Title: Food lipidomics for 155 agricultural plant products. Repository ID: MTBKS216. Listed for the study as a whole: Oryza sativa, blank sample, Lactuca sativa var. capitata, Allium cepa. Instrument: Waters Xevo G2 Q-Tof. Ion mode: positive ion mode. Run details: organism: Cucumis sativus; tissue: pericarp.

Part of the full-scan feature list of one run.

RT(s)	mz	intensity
335	643.516	1.0e3
335	843.606	6.9e2
335	885.576	6.1e2
335	884.653	5.7e2
335	569.442	4.7e2
335	689.488	4.2e2
335	207.158	4.2e2
335	129.102	4.1e2
337	190.957	1.0e3
337	922.718	6.2e2
337	791.627	4.6e2
337	715.510	4.4e2
338	604.542	1.1e3
338	884.621	6.8e2
338	923.721	6.3e2
338	151.123	6.1e2
338	783.562	5.7e2
338	125.108	4.7e2
339	866.670	1.6e3
339	759.581	1.5e3
339	896.731	1.4e3
339	425.287	7.7e2
339	407.279	5.5e2
339	139.122	5.2e2
339	926.745	4.6e2
339	711.494	3.6e2
340	688.494	1.6e3
340	952.733	9.8e2
340	858.619	8.9e2
340	405.270	8.4e2
340	856.593	8.2e2
340	788.617	7.4e2
340	568.420	6.8e2
340	946.554	4.8e2
340	819.656	4.5e2
340	869.723	3.6e2
341	906.718	1.5e3
341	943.566	7.4e2
341	149.026	5.5e2
341	251.182	5.3e2
341	869.677	4.9e2
342	690.507	1.4e3
342	552.409	1.2e3
342	995.788	1.1e3
342	996.774	8.7e2
342	1193.850	6.8e2
342	992.626	5.8e2
342	761.577	5.1e2
342	862.672	5.1e2
342	502.461	4.0e2
342	114.092	3.9e2
343	811.617	8.0e2
343	931.579	3.9e2
345	782.559	1.6e3
345	818.650	1.5e3
345	848.608	6.8e2
345	171.148	4.6e2
345	886.705	4.0e2
346	1001.761	1.3e3
346	687.621	1.2e3
346	779.537	1.2e3
346	712.666	5.0e2
346	199.169	4.0e2
346	902.731	4.0e2
346	156.137	3.6e2
348	188.958	1.1e3
348	1005.770	5.2e2
348	338.337	4.3e2
348	279.162	3.6e2
349	614.572	1.3e3
349	427.375	5.3e2
349	125.107	4.8e2
349	392.289	4.2e2
353	715.510	8.7e2
353	580.532	6.3e2
353	706.628	5.9e2
353	142.118	3.9e2
355	908.728	1.5e3
355	901.548	9.9e2
355	692.656	9.8e2
355	935.584	9.0e2
355	876.667	6.6e2
355	843.586	4.6e2
355	673.483	4.4e2
357	1004.766	1.4e3
357	870.706	1.0e3
357	886.658	8.5e2
357	688.617	7.4e2
357	874.615	7.0e2
357	845.599	5.5e2
357	338.341	3.8e2
359	407.277	1.2e3
359	689.498	9.2e2
359	886.745	9.0e2
359	889.530	6.3e2
359	885.741	5.8e2
359	171.146	5.4e2
361	183.151	5.6e2
361	783.578	5.3e2
361	907.504	5.2e2
361	858.618	4.6e2
361	156.140	4.0e2
362	787.607	6.0e2
362	448.837	3.6e2
364	782.637	1.4e3
364	795.650	8.9e2
364	836.643	7.2e2
364	611.487	6.9e2
364	815.652	4.7e2
364	692.516	3.4e2
365	171.151	6.8e2
365	128.109	6.3e2
365	571.428	4.9e2
367	870.620	1.3e3
367	689.485	1.1e3
367	363.270	1.0e3
367	695.463	7.8e2
367	895.552	7.1e2
367	573.490	6.6e2
367	896.543	5.3e2
367	838.697	4.9e2
369	782.542	9.5e2
369	716.514	6.2e2
369	594.283	5.2e2
369	671.462	4.9e2
369	930.635	4.5e2
369	693.454	4.1e2
369	764.612	3.5e2
370	1054.806	1.5e3
370	1458.943	1.3e3
370	871.300	1.2e3
370	147.926	8.7e2
370	207.160	5.0e2
370	909.526	5.0e2
370	907.712	4.8e2
372	884.729	1.1e3
372	748.608	7.8e2
372	944.754	7.0e2
372	757.568	6.5e2
372	114.091	4.4e2
372	785.585	3.5e2
374	714.504	1.6e3
374	710.473	1.5e3
374	139.123	5.2e2
376	979.770	1.5e3
376	955.762	1.1e3
376	691.506	9.7e2
378	409.385	1.1e3
378	778.528	9.3e2
378	190.959	8.4e2
378	687.587	8.0e2
378	692.627	4.9e2
378	1079.734	4.4e2
378	861.727	4.4e2
378	870.590	3.9e2
380	782.565	7.6e2
380	929.612	6.1e2
380	167.033	4.6e2
380	279.156	3.9e2
381	1443.929	7.8e2
381	535.430	7.8e2
381	713.472	5.9e2
381	597.479	4.2e2
381	902.720	3.5e2
382	744.586	1.1e3
382	757.559	8.6e2
382	149.024	8.1e2
382	882.718	7.0e2
382	734.666	6.1e2
382	781.566	5.0e2
382	693.440	4.4e2
383	568.406	5.5e2
383	338.342	3.6e2
384	1032.794	1.3e3
384	149.931	1.0e3
384	875.570	4.5e2
385	908.732	1.2e3
385	946.757	1.1e3
385	1056.810	7.4e2
385	111.091	6.4e2
385	791.482	6.2e2
385	171.144	6.1e2
385	129.103	5.0e2
385	788.613	3.9e2
385	1029.764	9.9e2
385	798.638	9.5e2
385	724.689	4.7e2
386	692.508	9.2e2
386	789.474	7.5e2
386	886.766	7.4e2
387	887.753	9.6e2
387	151.120	7.7e2
387	581.464	7.4e2
387	759.562	6.9e2
387	683.575	6.2e2
387	461.377	6.0e2
387	1066.848	3.8e2
388	945.751	1.4e3
388	711.477	6.2e2
388	947.758	4.2e2
